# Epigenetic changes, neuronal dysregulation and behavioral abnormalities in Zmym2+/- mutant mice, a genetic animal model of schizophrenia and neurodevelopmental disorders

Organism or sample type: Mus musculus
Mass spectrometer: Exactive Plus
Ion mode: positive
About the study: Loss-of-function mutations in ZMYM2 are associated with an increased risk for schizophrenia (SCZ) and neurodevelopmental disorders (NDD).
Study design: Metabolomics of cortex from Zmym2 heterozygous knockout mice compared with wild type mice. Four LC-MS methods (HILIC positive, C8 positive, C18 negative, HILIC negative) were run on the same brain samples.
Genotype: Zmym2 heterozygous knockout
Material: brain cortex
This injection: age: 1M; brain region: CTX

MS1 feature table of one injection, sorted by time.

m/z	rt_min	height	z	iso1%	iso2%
309.240	4.71	1.4e5	-	-	-
273.257	4.71	1.5e5	-	-	-
331.260	4.71	1.5e5	1	25	-
546.257	4.71	1.0e5	-	-	-
395.315	4.72	8.7e4	-	-	-
307.261	4.73	1.2e5	-	-	-
298.274	4.73	8.0e4	-	-	-
456.368	4.74	1.8e5	1	30	-
310.310	4.74	1.4e5	1	27	-
526.411	4.74	1.0e5	1	33	-
413.326	4.74	8.9e4	-	-	-
439.342	4.74	8.6e4	-	-	-
334.295	4.74	7.1e5	1	20	-
328.321	4.74	5.1e5	1	20	-
350.303	4.74	3.9e5	1	22	-
410.212	4.74	1.6e5	1	24	-
440.373	4.74	9.7e4	-	-	-
267.268	4.74	8.4e4	-	-	-
314.269	4.74	8.3e4	-	-	-
229.216	4.75	1.7e5	-	-	-
283.311	4.75	2.5e5	1	23	-
372.347	4.76	8.4e4	-	-	-
536.390	4.76	1.1e5	2	72	-
558.402	4.76	8.8e4	2	65	-
520.340	4.77	4.3e5	1	30	-
514.376	4.77	1.5e5	2	52	-
686.439	4.77	7.7e4	1	43	-
257.189	4.77	7.4e4	-	-	-
250.086	4.77	2.8e5	1	20	-
393.253	4.77	1.6e5	1	30	-
232.075	4.77	7.6e4	-	-	-
283.263	4.78	3.9e5	1	22	-
384.193	4.78	1.9e5	1	40	-
323.256	4.78	1.8e5	-	-	-
492.363	4.78	1.6e5	2	44	-
395.277	4.78	1.0e5	-	-	-
362.211	4.78	1.0e5	-	-	-
384.259	4.78	1.6e5	-	-	-
253.213	4.78	1.5e5	-	-	-
265.252	4.78	1.5e5	1	23	-
448.338	4.79	1.2e5	2	57	-
340.284	4.80	1.6e5	1	22	-
470.350	4.80	1.4e5	2	54	-
370.368	4.80	8.4e4	-	-	-
297.279	4.80	8.0e4	-	-	-
275.086	4.80	2.4e5	-	-	-
632.436	4.80	1.6e5	1	48	-
688.520	4.80	1.4e5	1	51	-
331.149	4.80	1.2e5	-	-	-
720.488	4.80	8.4e4	1	51	-
423.308	4.80	8.0e4	-	-	-
313.177	4.80	7.8e4	-	-	-
518.321	4.81	4.2e5	1	29	-
676.462	4.81	1.4e5	1	35	-
402.321	4.81	1.0e5	-	-	-
732.546	4.81	9.5e4	1	49	-
649.471	4.81	9.0e4	-	-	-
692.494	4.81	1.5e5	1	51	-
385.295	4.81	9.0e4	-	-	-
234.950	4.81	8.8e4	-	-	-
275.258	4.81	6.6e5	1	20	-
644.494	4.81	2.4e5	1	44	-
588.410	4.81	2.3e5	1	48	-
292.284	4.81	1.6e5	-	-	-
426.324	4.81	1.1e5	2	56	-
558.379	4.81	1.0e5	-	-	-
746.562	4.81	9.7e4	-	-	-
702.536	4.81	9.3e4	-	-	-
790.588	4.81	7.6e4	1	41	-
404.311	4.81	7.6e4	-	-	-
336.310	4.82	7.2e5	1	19	-
384.310	4.82	6.8e5	1	23	-
319.284	4.82	6.2e5	-	-	-
556.441	4.82	6.1e5	1	38	8
337.200	4.82	4.5e5	1	26	-
600.468	4.82	4.3e5	1	31	-
604.442	4.82	3.2e5	1	38	-
523.245	4.82	3.0e5	1	27	-
648.468	4.82	2.2e5	-	-	-
554.287	4.82	2.1e5	1	32	-
584.394	4.82	2.0e5	1	43	-
344.316	4.82	1.6e5	1	24	-
736.520	4.82	9.9e4	-	-	-
530.348	4.82	7.8e4	-	-	-
411.310	4.82	1.3e5	-	-	-
306.300	4.82	1.1e5	-	-	-
457.400	4.82	9.9e4	-	-	-
377.266	4.82	9.5e4	-	-	-
351.179	4.82	7.5e4	-	-	-
516.389	4.83	6.0e5	1	34	-
363.310	4.83	4.4e5	1	23	-
560.416	4.83	3.9e5	1	37	-
327.289	4.83	3.7e5	1	24	-
402.394	4.83	3.1e5	1	31	-
544.383	4.83	3.0e5	1	35	-
302.937	4.83	9.6e4	-	-	-
467.279	4.83	8.1e4	-	-	-
312.362	4.83	6.4e5	1	24	-
335.256	4.83	1.8e5	1	23	-
407.336	4.83	1.5e5	-	-	-
320.287	4.83	1.2e5	-	-	-
524.579	4.83	9.6e4	-	-	-
475.340	4.83	8.7e4	-	-	-
337.273	4.83	8.6e4	-	-	-
528.310	4.83	8.0e4	-	-	-
367.284	4.83	7.8e4	-	-	-
454.292	4.84	1.1e5	-	-	-
530.287	4.84	8.4e4	-	-	-
305.247	4.84	7.7e4	-	-	-
367.245	4.84	2.9e5	1	26	-
327.253	4.84	2.3e5	1	19	-
355.284	4.84	1.8e5	1	20	-
411.172	4.84	8.0e4	-	-	-
372.310	4.84	8.0e4	-	-	-
500.358	4.85	3.9e5	1	33	-
369.300	4.85	3.4e5	1	18	-
295.263	4.85	1.3e5	-	-	-
286.274	4.85	1.1e5	-	-	-
386.326	4.85	1.0e5	1	35	-
444.299	4.85	7.1e4	-	-	-
351.289	4.85	1.6e5	1	24	-
242.248	4.85	1.4e5	-	-	-
456.332	4.86	5.1e5	1	27	-
421.340	4.86	2.9e5	1	22	-
333.279	4.86	9.5e4	1	30	-
412.305	4.87	3.2e5	1	23	-
370.331	4.88	1.5e5	1	20	-
434.311	4.88	1.4e5	-	-	-
546.356	4.88	1.2e5	1	50	-
488.325	4.88	9.9e4	-	-	-
470.156	4.88	7.6e4	-	-	-
358.241	4.88	5.0e5	1	20	-
353.305	4.88	1.8e5	1	28	-
385.178	4.88	1.5e5	-	-	-
384.347	4.88	7.2e4	-	-	-
363.196	4.89	1.8e5	-	-	-
288.922	4.90	7.7e4	-	-	-
298.347	4.90	1.3e5	-	-	-
340.321	4.90	1.0e5	-	-	-
532.351	4.90	1.0e5	-	-	-
269.247	4.91	2.8e5	1	21	-
309.240	4.92	1.4e5	-	-	-
352.321	4.92	4.3e5	1	25	-
374.303	4.92	1.9e5	1	33	-
237.221	4.93	1.5e5	1	23	-
630.335	4.93	7.8e4	-	-	-
277.214	4.93	1.4e5	-	-	-
688.277	4.93	8.5e4	-	-	-
603.299	4.94	4.3e5	1	32	-
255.232	4.94	2.6e5	1	15	-
586.309	4.94	2.3e5	1	27	-
414.358	4.94	2.2e5	1	29	-
272.258	4.94	1.7e5	1	17	-
580.293	4.94	8.6e4	-	-	-
554.391	4.94	7.7e4	-	-	-
534.296	4.94	1.4e5	1	24	-
324.289	4.94	1.3e5	-	-	-
597.282	4.94	9.1e4	-	-	-
476.275	4.95	1.3e5	-	-	-
322.271	4.95	1.1e5	-	-	-
402.216	4.95	8.7e4	-	-	-
300.289	4.96	3.0e5	1	20	-
357.300	4.96	1.5e5	1	19	-
498.256	4.96	7.5e4	-	-	-
346.295	4.96	1.8e5	1	22	-
369.384	4.96	1.7e5	1	25	-
343.284	4.96	1.5e5	1	19	-
325.273	4.96	8.2e4	-	-	-
245.132	4.97	1.0e5	-	-	-
352.282	4.97	7.5e4	-	-	-
372.289	4.97	7.3e4	1	36	-
464.358	4.98	2.4e5	1	33	-
315.253	4.98	2.2e5	1	17	-
280.263	4.98	1.4e5	-	-	-
384.383	4.98	1.1e5	1	23	-
351.250	4.98	2.7e5	1	23	-
344.352	4.98	1.9e5	-	-	-
329.268	4.98	1.4e5	-	-	-
348.289	4.98	7.4e4	-	-	-
544.337	4.99	3.8e5	1	32	-
546.357	4.99	1.4e5	1	43	-
270.315	4.99	1.2e5	-	-	-
470.384	5.01	1.9e5	-	-	-
344.316	5.01	1.6e5	1	19	-
366.298	5.01	1.5e5	1	27	-
502.291	5.01	8.1e4	-	-	-
480.309	5.01	6.1e5	1	26	-
400.378	5.02	2.9e5	1	26	-
223.064	5.02	1.5e5	-	-	-
348.311	5.02	1.0e5	1	28	-
552.333	5.02	3.6e5	1	33	-
355.224	5.02	2.1e5	1	21	-
425.287	5.02	6.0e5	1	24	5
299.258	5.02	5.0e5	1	19	-
434.347	5.02	2.7e5	1	34	-
450.321	5.02	2.2e5	1	36	-
461.358	5.03	5.0e5	1	27	-
334.295	5.03	1.9e5	1	21	-
426.269	5.03	8.7e4	-	-	-
270.977	5.03	7.4e4	-	-	-
